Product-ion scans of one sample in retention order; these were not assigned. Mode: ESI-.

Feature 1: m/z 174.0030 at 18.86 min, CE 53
strong (>30%): 61.988
medium (5-30%): 54.027 58.990 91.994 130.152

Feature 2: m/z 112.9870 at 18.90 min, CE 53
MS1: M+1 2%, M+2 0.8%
strong (>30%): 68.996
weak (<5%): 91.990 112.987

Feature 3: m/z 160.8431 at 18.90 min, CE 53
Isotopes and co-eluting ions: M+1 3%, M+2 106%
strong (>30%): 160.844
medium (5-30%): 91.992 105.512
weak (<5%): 50.641 51.442 74.779 76.841 95.539

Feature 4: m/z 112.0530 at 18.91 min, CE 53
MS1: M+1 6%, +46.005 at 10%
strong (>30%): 112.053
medium (5-30%): 61.769 71.642 73.295 81.735 86.603 95.134 96.112

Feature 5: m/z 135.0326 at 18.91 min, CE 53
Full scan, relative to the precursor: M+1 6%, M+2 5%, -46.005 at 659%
strong (>30%): 65.015 89.025 92.026 135.033
medium (5-30%): 56.958 58.893 66.010 103.945

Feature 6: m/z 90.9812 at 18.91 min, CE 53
strong (>30%): 59.139 78.020 80.456 87.617

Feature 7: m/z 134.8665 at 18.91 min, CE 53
strong (>30%): 65.015 89.025 92.026 134.867
medium (5-30%): 64.056 64.883 66.010 127.027

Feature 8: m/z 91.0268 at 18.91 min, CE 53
strong (>30%): 57.383 63.633 75.381

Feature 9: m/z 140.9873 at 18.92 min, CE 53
strong (>30%): 57.926 62.072 65.003 67.051 91.989 100.984 137.880

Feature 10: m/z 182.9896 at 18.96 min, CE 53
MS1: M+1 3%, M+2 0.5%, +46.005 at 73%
strong (>30%): 68.996
medium (5-30%): 112.987

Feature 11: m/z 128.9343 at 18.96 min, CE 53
strong (>30%): 84.944 91.991 116.015
medium (5-30%): 58.008

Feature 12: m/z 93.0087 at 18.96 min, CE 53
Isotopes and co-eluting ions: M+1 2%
strong (>30%): 52.532 59.150 59.163 61.535 65.345 70.768 70.945 72.968

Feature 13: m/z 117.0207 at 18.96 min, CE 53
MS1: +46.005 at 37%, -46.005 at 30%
strong (>30%): 73.030
medium (5-30%): 79.946 91.991 99.927 117.021

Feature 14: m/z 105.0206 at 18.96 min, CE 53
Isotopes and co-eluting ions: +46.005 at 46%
strong (>30%): 59.014
medium (5-30%): 51.353 65.200 79.479 91.991

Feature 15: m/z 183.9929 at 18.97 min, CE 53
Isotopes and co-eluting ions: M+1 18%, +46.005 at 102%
strong (>30%): 68.996 69.999
medium (5-30%): 57.976 112.987 113.990 132.922

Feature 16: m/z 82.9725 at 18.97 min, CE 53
strong (>30%): 52.683 54.582 62.539 67.547 71.404 78.250

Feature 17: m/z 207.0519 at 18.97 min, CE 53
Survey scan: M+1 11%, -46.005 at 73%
strong (>30%): 50.897 56.916 64.898 73.030 91.991 159.174

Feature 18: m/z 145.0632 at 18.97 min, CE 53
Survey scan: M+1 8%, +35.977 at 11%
strong (>30%): 51.126 62.492 74.152 76.302 91.012 91.217 104.907 127.743 129.777 139.610

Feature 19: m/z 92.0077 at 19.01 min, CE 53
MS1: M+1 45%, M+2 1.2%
strong (>30%): 51.029 51.450 51.812 57.998 62.394 88.308

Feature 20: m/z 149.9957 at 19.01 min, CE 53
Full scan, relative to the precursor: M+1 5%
strong (>30%): 80.167 123.935 144.146

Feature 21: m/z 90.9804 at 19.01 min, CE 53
strong (>30%): 53.368 53.743 85.219

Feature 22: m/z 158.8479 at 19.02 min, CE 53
strong (>30%): 73.514 108.719 117.782 158.848

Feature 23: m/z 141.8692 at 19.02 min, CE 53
strong (>30%): 87.214 91.991 110.207 110.629

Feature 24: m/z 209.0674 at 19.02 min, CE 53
strong (>30%): 50.862 50.876 51.107 55.600 61.989 76.772 176.663

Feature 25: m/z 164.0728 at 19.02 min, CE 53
strong (>30%): 64.990 84.911 91.990 101.071 133.172

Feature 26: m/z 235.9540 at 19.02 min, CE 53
strong (>30%): 61.988
medium (5-30%): 78.104 84.956 88.885 91.990

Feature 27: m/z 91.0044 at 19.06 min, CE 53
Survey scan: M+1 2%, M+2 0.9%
strong (>30%): 55.916 72.329 75.038 75.197 76.964

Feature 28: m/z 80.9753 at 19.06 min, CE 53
strong (>30%): 52.909

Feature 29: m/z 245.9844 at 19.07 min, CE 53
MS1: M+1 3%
strong (>30%): 61.988
weak (<5%): 80.992 91.990 216.926

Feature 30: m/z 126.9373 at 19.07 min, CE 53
strong (>30%): 82.946
medium (5-30%): 65.718 88.274 91.991 93.540 101.114

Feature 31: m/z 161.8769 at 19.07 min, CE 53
strong (>30%): 68.881 143.867 161.877
medium (5-30%): 55.925

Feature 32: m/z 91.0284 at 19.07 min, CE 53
strong (>30%): 55.466 58.031 67.797

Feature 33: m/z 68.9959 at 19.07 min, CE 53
strong (>30%): 50.124 54.682 59.132 63.336 64.168 67.342

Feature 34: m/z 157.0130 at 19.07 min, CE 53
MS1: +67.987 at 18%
strong (>30%): 51.906 79.912 88.113 89.025 132.003

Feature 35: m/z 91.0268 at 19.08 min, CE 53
strong (>30%): 56.043 58.912 59.985 62.919 66.907 69.017 70.090 71.018 71.077 72.025 74.060 74.891 80.041 87.968

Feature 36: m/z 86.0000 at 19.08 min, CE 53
strong (>30%): 55.843 64.398 70.158 86.000
medium (5-30%): 67.076 67.636 75.139

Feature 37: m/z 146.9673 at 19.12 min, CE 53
strong (>30%): 61.988

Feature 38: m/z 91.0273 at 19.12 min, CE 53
strong (>30%): 65.624 74.201 76.422 84.152

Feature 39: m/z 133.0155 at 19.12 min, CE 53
strong (>30%): 68.996 71.014 127.239
medium (5-30%): 68.876 111.558

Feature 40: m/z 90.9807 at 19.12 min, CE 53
strong (>30%): 51.762 69.568 75.562 75.756

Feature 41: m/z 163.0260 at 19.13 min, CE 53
strong (>30%): 61.988 93.666 120.518 123.431
medium (5-30%): 90.848

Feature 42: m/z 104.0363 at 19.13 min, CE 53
strong (>30%): 52.429 56.337 60.810 74.025 81.322 87.358 91.990 101.979

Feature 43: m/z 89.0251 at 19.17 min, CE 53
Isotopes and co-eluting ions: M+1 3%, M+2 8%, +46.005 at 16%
strong (>30%): 89.025
weak (<5%): 71.014 75.087 82.101 87.010

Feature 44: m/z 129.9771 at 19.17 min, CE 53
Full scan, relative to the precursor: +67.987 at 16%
strong (>30%): 61.988
medium (5-30%): 91.990
weak (<5%): 91.128 110.003

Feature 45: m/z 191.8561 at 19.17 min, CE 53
strong (>30%): 61.988 145.863 163.874
medium (5-30%): 63.993 91.991 106.922 154.058

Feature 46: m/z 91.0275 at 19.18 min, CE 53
strong (>30%): 51.725 55.052 55.605 58.250 60.536 67.350 82.743

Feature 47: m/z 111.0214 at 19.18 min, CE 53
strong (>30%): 60.660 62.768 78.960 102.452 105.754 111.022

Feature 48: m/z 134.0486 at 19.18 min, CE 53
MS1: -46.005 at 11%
strong (>30%): 107.038 134.048
medium (5-30%): 88.895 91.992

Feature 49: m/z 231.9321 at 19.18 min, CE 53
strong (>30%): 61.988 91.989
medium (5-30%): 52.067 91.994 160.948

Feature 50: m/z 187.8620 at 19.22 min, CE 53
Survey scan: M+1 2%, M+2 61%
strong (>30%): 61.988 141.869 159.880
medium (5-30%): 187.862

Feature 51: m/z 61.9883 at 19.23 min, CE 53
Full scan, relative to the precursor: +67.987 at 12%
strong (>30%): 61.988

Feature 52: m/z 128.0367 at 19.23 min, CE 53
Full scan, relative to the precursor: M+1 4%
strong (>30%): 128.037
medium (5-30%): 60.075 91.989 91.994 118.879

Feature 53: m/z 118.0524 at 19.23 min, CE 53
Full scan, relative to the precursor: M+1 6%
strong (>30%): 72.009 74.025
medium (5-30%): 51.188 57.257 59.570 102.772 109.614

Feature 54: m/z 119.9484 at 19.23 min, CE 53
strong (>30%): 61.988
medium (5-30%): 83.077 86.006 91.989

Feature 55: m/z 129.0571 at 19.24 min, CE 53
strong (>30%): 84.944
medium (5-30%): 58.750 62.082 76.702 82.181 91.991

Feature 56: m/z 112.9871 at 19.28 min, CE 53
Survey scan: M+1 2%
strong (>30%): 68.996
weak (<5%): 112.987

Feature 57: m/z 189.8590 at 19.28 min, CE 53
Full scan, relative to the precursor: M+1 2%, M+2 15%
strong (>30%): 61.988 143.866 161.877
medium (5-30%): 189.859

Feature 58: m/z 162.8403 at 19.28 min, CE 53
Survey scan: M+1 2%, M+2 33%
strong (>30%): 162.840
medium (5-30%): 61.988 91.990
weak (<5%): 61.003

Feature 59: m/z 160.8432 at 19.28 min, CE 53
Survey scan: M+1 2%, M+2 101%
strong (>30%): 160.843
medium (5-30%): 91.990
weak (<5%): 52.987 75.087 120.853 133.091

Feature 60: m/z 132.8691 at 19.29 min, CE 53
strong (>30%): 68.996 71.014 132.870
medium (5-30%): 91.993 115.005

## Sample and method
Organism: Mus musculus
MS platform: Thermo Q Exactive Orbitrap
Sample: material: duodenum intestinal content; dose: 3 µg per mouse; time: 4 h after injection; treatment: intracerebroventricular leptin; treatment group: Leptin; sample source: Intestinal content
Project: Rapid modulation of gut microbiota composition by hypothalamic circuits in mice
